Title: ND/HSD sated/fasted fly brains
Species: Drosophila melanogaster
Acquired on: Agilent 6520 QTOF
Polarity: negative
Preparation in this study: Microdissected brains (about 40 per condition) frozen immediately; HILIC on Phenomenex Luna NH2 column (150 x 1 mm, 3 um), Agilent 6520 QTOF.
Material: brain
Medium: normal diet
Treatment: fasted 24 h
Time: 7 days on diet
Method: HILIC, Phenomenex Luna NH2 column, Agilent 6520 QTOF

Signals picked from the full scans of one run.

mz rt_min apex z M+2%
500.836 36.12 8.2e2 - -
439.875 36.12 7.2e2 - -
199.170 36.14 9.2e2 - -
137.936 36.14 8.5e2 - -
260.918 36.14 7.0e2 - -
247.048 36.15 1.5e3 - -
138.938 36.15 9.1e2 - -
212.917 36.15 8.8e2 - -
209.933 36.15 8.5e2 - -
176.980 36.15 7.7e2 - -
176.928 36.19 8.0e2 - -
138.020 36.19 7.1e2 - -
364.889 36.20 6.7e2 - -
380.903 36.22 8.0e2 - -
354.853 36.22 6.5e2 - -
152.933 36.25 8.7e2 - -
233.044 36.27 1.3e3 - -
209.068 36.27 9.2e2 - -
314.899 36.29 7.7e2 - -
195.031 36.32 6.8e2 - -
312.906 36.35 1.8e3 - -
112.985 36.37 6.8e2 - -
150.935 36.39 1.2e3 - -
272.878 36.39 6.9e2 - -
209.934 36.39 6.5e2 - -
177.041 36.42 1.4e3 - -
176.930 36.42 8.1e2 - -
434.971 36.42 6.7e2 - -
94.980 36.42 6.6e2 - -
234.924 36.44 1.3e3 - -
173.077 36.44 7.3e2 - -
287.912 36.47 7.9e2 - -
261.057 36.52 8.3e2 - -
233.046 36.55 1.5e3 - -
518.853 36.57 1.2e3 - -
314.907 36.57 6.9e2 - -
156.948 36.60 1.5e3 - -
272.879 36.60 6.5e2 - -
605.994 36.64 7.2e2 - -
212.911 36.69 7.1e2 - -
370.864 36.69 6.9e2 - -
211.918 36.69 6.7e2 - -
176.978 36.72 7.2e2 - -
314.903 36.75 6.7e2 - -
176.930 36.77 9.1e2 - -
194.903 36.79 8.7e2 - -
358.882 36.89 8.5e2 - -
212.072 36.89 6.4e2 - -
